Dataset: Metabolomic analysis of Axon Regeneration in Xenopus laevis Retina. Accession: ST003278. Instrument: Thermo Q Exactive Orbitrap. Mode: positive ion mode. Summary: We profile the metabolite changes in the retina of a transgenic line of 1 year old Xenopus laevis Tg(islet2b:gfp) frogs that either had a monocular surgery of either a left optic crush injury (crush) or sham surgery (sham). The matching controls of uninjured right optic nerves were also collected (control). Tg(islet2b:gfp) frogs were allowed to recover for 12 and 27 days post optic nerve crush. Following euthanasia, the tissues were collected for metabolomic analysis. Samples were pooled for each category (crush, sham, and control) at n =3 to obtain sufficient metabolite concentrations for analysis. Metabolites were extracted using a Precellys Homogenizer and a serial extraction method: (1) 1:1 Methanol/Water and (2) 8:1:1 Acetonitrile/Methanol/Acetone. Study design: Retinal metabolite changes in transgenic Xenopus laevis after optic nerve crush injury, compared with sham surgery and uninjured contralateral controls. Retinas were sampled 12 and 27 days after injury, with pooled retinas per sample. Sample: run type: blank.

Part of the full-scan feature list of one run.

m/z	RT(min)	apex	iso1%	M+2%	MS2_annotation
83.061	3.12	8.9e7	-	-
81.045	3.12	1.5e7	5	1
82.053	3.14	6.2e6	-	-
226.075	3.18	7.8e5	24	17
258.279	3.20	3.2e5	-	-
83.061	3.22	8.6e7	-	-
123.079	3.22	6.0e6	-	-
69.045	3.22	9.1e5	-	-
192.061	3.22	3.5e5	-	-
100.112	3.25	9.0e6	-	-
226.072	3.25	1.2e6	16	12
194.009	3.25	5.2e5	-	-
82.053	3.27	6.1e6	-	-
207.078	3.27	7.2e5	15	-
301.329	3.27	3.4e5	-	-
81.045	3.29	1.4e7	-	-
83.061	3.35	7.8e7	-	-
96.056	3.35	4.0e5	-	-
83.061	3.37	8.4e7	-	-
225.072	3.40	9.2e6	-	-
300.325	3.40	1.5e6	-	-
227.069	3.40	1.4e6	-	-
212.986	3.40	9.8e5	-	-
139.123	3.40	7.2e5	-	-
201.027	3.40	6.9e5	16	47
299.305	3.40	5.7e5	-	-
271.274	3.40	5.3e5	21	-
285.289	3.40	5.2e5	16	-
314.305	3.40	4.8e5	20	-
313.321	3.40	4.3e5	25	-
182.033	3.40	4.3e5	-	-
202.056	3.40	3.4e5	-	-
165.051	3.42	1.1e7	7	1
184.045	3.42	2.4e6	12	15
166.051	3.42	1.4e6	12	-
183.061	3.42	1.1e6	-	-
124.024	3.42	6.2e5	-	-
197.007	3.42	3.6e5	-	-
83.061	3.44	8.0e7	-	-
82.053	3.48	5.7e6	5	-
74.097	3.52	2.5e7	-	-
313.198	3.54	5.2e5	-	-
81.045	3.57	1.4e7	-	-
100.112	3.59	1.7e7	-	-
83.061	3.61	8.0e7	-	-
378.197	3.61	2.1e6	25	-
141.138	3.61	1.5e6	-	-
125.107	3.61	1.5e6	-	-
195.149	3.61	4.4e5	-	-
329.316	3.65	3.8e6	18	-
83.061	3.67	8.3e7	-	-
74.097	3.69	2.1e7	-	-
81.045	3.69	1.4e7	-	-
101.071	3.69	3.3e5	-	-
83.061	3.71	7.7e7	-	-
193.143	3.71	3.6e5	-	-
74.097	3.74	2.6e7	-	-
81.045	3.74	1.2e7	-	-
87.092	3.74	1.5e6	-	-
83.061	3.76	7.9e7	-	-
100.112	3.76	2.0e7	6	-
301.284	3.76	8.3e6	18	2
124.024	3.76	5.5e5	-	-
155.118	3.76	5.3e5	-	-	C8H15N2O+
143.118	3.76	4.6e5	-	-
74.097	3.78	2.6e7	-	-
165.051	3.78	9.3e6	-	-
171.149	3.78	3.6e5	-	-
123.079	3.80	5.1e6	-	-
118.123	3.80	4.7e6	-	-
83.061	3.84	7.5e7	0	-
82.053	3.86	5.6e6	-	-
158.154	3.86	7.0e5	11	-
124.024	3.86	5.0e5	-	-
97.040	3.89	3.4e6	-	-
114.091	3.89	4.7e5	-	-
102.092	3.91	2.7e6	6	-
100.112	3.93	1.4e7	-	-
113.107	3.95	6.0e6	-	-
129.102	3.97	7.8e5	-	-
83.061	3.99	6.5e7	-	-
97.076	3.99	1.4e6	7	-
74.097	4.01	2.5e7	-	-
83.061	4.03	7.3e7	-	-
165.051	4.03	7.8e6	-	-
111.092	4.03	2.9e6	-	-
141.102	4.03	7.6e5	-	-
118.123	4.06	1.8e7	6	-
81.045	4.06	1.1e7	-	-
113.107	4.06	1.0e7	7	-
82.053	4.06	5.1e6	5	-
83.061	4.12	6.0e7	-	-
396.208	4.12	3.4e5	-	-
83.061	4.16	6.6e7	-	-
81.045	4.16	1.2e7	-	-
123.079	4.18	4.8e6	-	-
88.076	4.20	3.0e6	-	-
74.097	4.22	2.7e7	-	-
337.146	4.22	1.2e7	23	2
153.090	4.22	1.4e6	5	33
